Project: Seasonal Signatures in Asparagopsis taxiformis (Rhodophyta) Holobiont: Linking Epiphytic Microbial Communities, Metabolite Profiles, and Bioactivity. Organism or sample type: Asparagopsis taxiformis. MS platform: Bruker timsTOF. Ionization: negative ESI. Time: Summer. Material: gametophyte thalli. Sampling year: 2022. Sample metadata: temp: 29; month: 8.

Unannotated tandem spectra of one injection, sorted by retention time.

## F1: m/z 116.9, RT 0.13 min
ABUNDANT (33-100%): 116.9

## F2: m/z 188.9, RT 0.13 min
ABUNDANT (33-100%): 126.9

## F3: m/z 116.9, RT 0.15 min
ABUNDANT (33-100%): 100.9 / 116.9

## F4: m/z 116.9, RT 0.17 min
ABUNDANT (33-100%): 116.9 / 100.9

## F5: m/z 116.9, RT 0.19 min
ABUNDANT (33-100%): 116.9

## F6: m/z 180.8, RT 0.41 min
ABUNDANT (33-100%): 180.8
LESS ABUNDANT (8-33%): 100.9
LOW ABUNDANCE (0-8%): 101.9

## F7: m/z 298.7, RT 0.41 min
ABUNDANT (33-100%): 298.7 / 115.0

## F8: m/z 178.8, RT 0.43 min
ABUNDANT (33-100%): 178.8
LESS ABUNDANT (8-33%): 160.8

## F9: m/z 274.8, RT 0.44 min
ABUNDANT (33-100%): 177.9

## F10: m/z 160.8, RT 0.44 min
ABUNDANT (33-100%): 160.8

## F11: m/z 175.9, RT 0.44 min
ABUNDANT (33-100%): 158.8

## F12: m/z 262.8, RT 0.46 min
ABUNDANT (33-100%): 126.9 / 218.8
LESS ABUNDANT (8-33%): 172.8 / 220.8
LOW ABUNDANCE (0-8%): 180.8

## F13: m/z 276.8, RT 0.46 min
ABUNDANT (33-100%): 172.8 / 177.9 / 179.9 / 162.8
LESS ABUNDANT (8-33%): 170.8 / 128.9 / 126.9 / 158.9

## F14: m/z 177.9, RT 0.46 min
ABUNDANT (33-100%): 160.8 / 131.0

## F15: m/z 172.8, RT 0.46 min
ABUNDANT (33-100%): 172.8 / 128.9
LOW ABUNDANCE (0-8%): 119.9

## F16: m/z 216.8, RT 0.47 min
ABUNDANT (33-100%): 172.8 / 174.8 / 170.8

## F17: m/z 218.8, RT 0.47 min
ABUNDANT (33-100%): 172.8 / 174.8

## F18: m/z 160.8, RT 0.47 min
ABUNDANT (33-100%): 160.8 / 161.0 / 115.0

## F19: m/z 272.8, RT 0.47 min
ABUNDANT (33-100%): 158.8 / 146.9 / 190.9 / 191.9 / 175.9

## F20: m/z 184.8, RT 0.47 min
ABUNDANT (33-100%): 184.8

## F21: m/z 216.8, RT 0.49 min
ABUNDANT (33-100%): 172.8
LOW ABUNDANCE (0-8%): 174.8

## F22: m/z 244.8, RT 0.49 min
ABUNDANT (33-100%): 172.8
LESS ABUNDANT (8-33%): 174.8

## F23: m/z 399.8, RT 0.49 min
ABUNDANT (33-100%): 172.8 / 182.8 / 126.9 / 174.8 / 184.8 / 117.0 / 160.8
LESS ABUNDANT (8-33%): 170.8 / 202.9 / 216.8

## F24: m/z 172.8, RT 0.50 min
ABUNDANT (33-100%): 172.8 / 128.9
LOW ABUNDANCE (0-8%): 101.1 / 152.6

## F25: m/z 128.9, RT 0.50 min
ABUNDANT (33-100%): 126.9

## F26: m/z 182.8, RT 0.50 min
ABUNDANT (33-100%): 182.8
LESS ABUNDANT (8-33%): 168.2

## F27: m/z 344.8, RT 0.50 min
ABUNDANT (33-100%): 262.8 / 264.8 / 172.8
LESS ABUNDANT (8-33%): 126.9 / 260.8 / 244.8 / 170.8 / 266.8 / 216.8 / 265.8 / 174.8 / 246.8 / 267.8 / 222.8 / 214.8 / 218.8
LOW ABUNDANCE (0-8%): 218.8 / 180.8 / 182.8 / 162.9 / 142.9 / 220.8 / 220.8 / 242.8 / 128.9 / 239.8 / 186.9 / 342.8

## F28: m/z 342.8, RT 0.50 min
ABUNDANT (33-100%): 262.8 / 260.8
LESS ABUNDANT (8-33%): 264.8 / 244.8 / 126.9 / 170.8 / 172.8 / 218.8 / 242.8
LOW ABUNDANCE (0-8%): 216.8 / 190.9 / 180.8 / 246.8 / 214.8 / 265.8 / 218.8 / 174.8 / 188.9 / 136.9

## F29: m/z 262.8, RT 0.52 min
ABUNDANT (33-100%): 126.9 / 218.8
LESS ABUNDANT (8-33%): 220.8
LOW ABUNDANCE (0-8%): 172.8

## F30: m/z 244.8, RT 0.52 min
ABUNDANT (33-100%): 172.8
LOW ABUNDANCE (0-8%): 174.8
